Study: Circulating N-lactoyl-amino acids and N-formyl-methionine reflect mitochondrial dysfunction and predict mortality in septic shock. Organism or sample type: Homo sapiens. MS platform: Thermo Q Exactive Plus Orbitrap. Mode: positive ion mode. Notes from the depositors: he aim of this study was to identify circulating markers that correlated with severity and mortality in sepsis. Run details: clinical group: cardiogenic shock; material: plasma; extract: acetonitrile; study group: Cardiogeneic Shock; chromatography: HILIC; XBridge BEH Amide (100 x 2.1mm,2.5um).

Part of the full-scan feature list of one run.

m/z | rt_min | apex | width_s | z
124.087 | 1.41 | 2.0e8 | 5 | 1
81.045 | 1.41 | 1.0e7 | 5 | -
112.051 | 1.41 | 3.6e6 | 5 | -
139.074 | 1.41 | 3.2e6 | 5 | -
140.082 | 1.41 | 2.7e6 | 5 | -
137.095 | 1.41 | 2.0e6 | 5 | -
136.087 | 1.41 | 1.0e6 | 5 | -
111.066 | 1.41 | 8.7e5 | 5 | -
126.066 | 1.41 | 7.0e5 | 5 | -
97.040 | 1.41 | 3.3e5 | 5 | -
166.097 | 1.41 | 1.9e5 | 5 | -
113.035 | 1.41 | 1.6e5 | 5 | -
100.059 | 1.41 | 1.4e5 | 6 | -
95.018 | 1.47 | 2.8e4 | 20 | -
80.049 | 1.56 | 1.4e6 | 11 | 1
94.065 | 1.60 | 3.1e4 | 36 | -
370.999 | 1.60 | 2.9e4 | 32 | -
367.991 | 1.60 | 2.8e4 | 44 | -
179.064 | 1.64 | 2.3e4 | 160 | -
122.081 | 1.71 | 3.0e5 | 21 | -
112.896 | 1.73 | 5.4e4 | 94 | -
114.091 | 1.82 | 3.9e5 | 9 | -
187.126 | 1.82 | 2.6e4 | 712 | -
122.081 | 1.89 | 3.3e5 | 8 | -
139.915 | 2.02 | 4.0e4 | 94 | -
122.081 | 2.06 | 3.5e5 | 52 | -
195.123 | 2.06 | 2.2e4 | 9 | -
257.303 | 2.20 | 2.9e4 | 33 | -
128.953 | 2.26 | 4.0e5 | 40 | -
98.919 | 2.26 | 3.9e4 | 140 | -
80.948 | 2.28 | 2.4e5 | 52 | -
178.035 | 2.28 | 3.0e4 | 720 | -
96.922 | 2.31 | 1.2e5 | 131 | -
183.076 | 2.31 | 5.5e4 | 110 | -
80.948 | 2.35 | 2.4e5 | 5 | -
148.993 | 2.57 | 2.5e4 | 128 | -
308.861 | 2.57 | 2.3e4 | 74 | -
107.967 | 2.61 | 3.8e5 | 75 | -
123.941 | 2.61 | 1.2e5 | 120 | -
206.067 | 2.61 | 3.1e4 | 728 | -
128.953 | 2.68 | 6.0e5 | 26 | -
266.877 | 2.79 | 2.1e4 | 99 | -
223.884 | 2.83 | 3.8e4 | 97 | -
250.903 | 2.90 | 3.6e4 | 87 | -
230.140 | 2.92 | 5.3e4 | 167 | -
165.925 | 2.94 | 5.3e4 | 123 | -
107.967 | 2.97 | 4.0e5 | 48 | -
192.944 | 2.97 | 3.5e4 | 114 | -
283.839 | 3.01 | 2.3e4 | 87 | -
281.842 | 3.03 | 2.2e4 | 70 | -
129.988 | 3.08 | 5.1e4 | 20 | -
151.969 | 3.08 | 3.4e4 | 20 | -
128.953 | 3.10 | 9.4e5 | 24 | -
122.081 | 3.10 | 3.5e5 | 21 | -
225.881 | 3.12 | 2.5e4 | 107 | -
112.112 | 3.12 | 2.1e4 | 249 | -
122.081 | 3.19 | 3.7e5 | 11 | -
80.948 | 3.28 | 2.9e5 | 54 | -
82.945 | 3.32 | 1.1e5 | 173 | -
205.918 | 3.34 | 3.2e4 | 120 | -
265.116 | 3.43 | 4.3e4 | 172 | -
386.124 | 3.47 | 2.8e4 | 144 | -
122.081 | 3.50 | 4.8e5 | 16 | -
88.076 | 3.54 | 4.1e5 | 48 | -
144.927 | 3.54 | 4.0e5 | 42 | -
133.982 | 3.54 | 5.1e4 | 75 | -
271.890 | 3.56 | 2.4e4 | 78 | -
107.967 | 3.63 | 2.7e5 | 65 | -
178.899 | 3.78 | 3.1e4 | 86 | -
147.959 | 3.78 | 2.2e4 | 159 | -
148.982 | 3.78 | 2.2e4 | 110 | -
71.060 | 3.83 | 3.0e4 | 238 | -
284.863 | 3.83 | 2.6e4 | 78 | -
170.964 | 3.89 | 3.4e4 | 135 | -
311.882 | 3.89 | 2.7e4 | 81 | -
367.094 | 4.00 | 3.2e4 | 82 | -
228.902 | 4.00 | 2.7e4 | 115 | -
144.927 | 4.02 | 6.0e5 | 29 | -
88.076 | 4.02 | 4.7e5 | 32 | -
189.970 | 4.02 | 3.2e4 | 185 | -
204.940 | 4.02 | 2.1e4 | 116 | -
128.956 | 4.09 | 6.5e4 | 8 | -
226.904 | 4.16 | 7.2e4 | 128 | -
186.912 | 4.18 | 4.6e4 | 131 | -
268.915 | 4.29 | 4.2e4 | 112 | -
292.876 | 4.31 | 8.2e4 | 116 | -
332.869 | 4.31 | 2.8e4 | 111 | -
184.889 | 4.33 | 3.3e4 | 167 | -
144.927 | 4.36 | 7.2e5 | 22 | -
122.081 | 4.36 | 6.9e5 | 52 | -
88.076 | 4.36 | 5.0e5 | 20 | -
128.948 | 4.36 | 3.2e4 | 37 | -
242.878 | 4.36 | 2.3e4 | 79 | -
119.086 | 4.38 | 2.8e4 | 20 | -
202.943 | 4.44 | 5.9e4 | 126 | -
270.894 | 4.49 | 2.4e4 | 99 | -
146.019 | 4.51 | 2.2e4 | 144 | -
294.873 | 4.53 | 2.8e4 | 99 | -
122.081 | 4.55 | 6.9e5 | 16 | -
88.076 | 4.55 | 5.3e5 | 16 | -
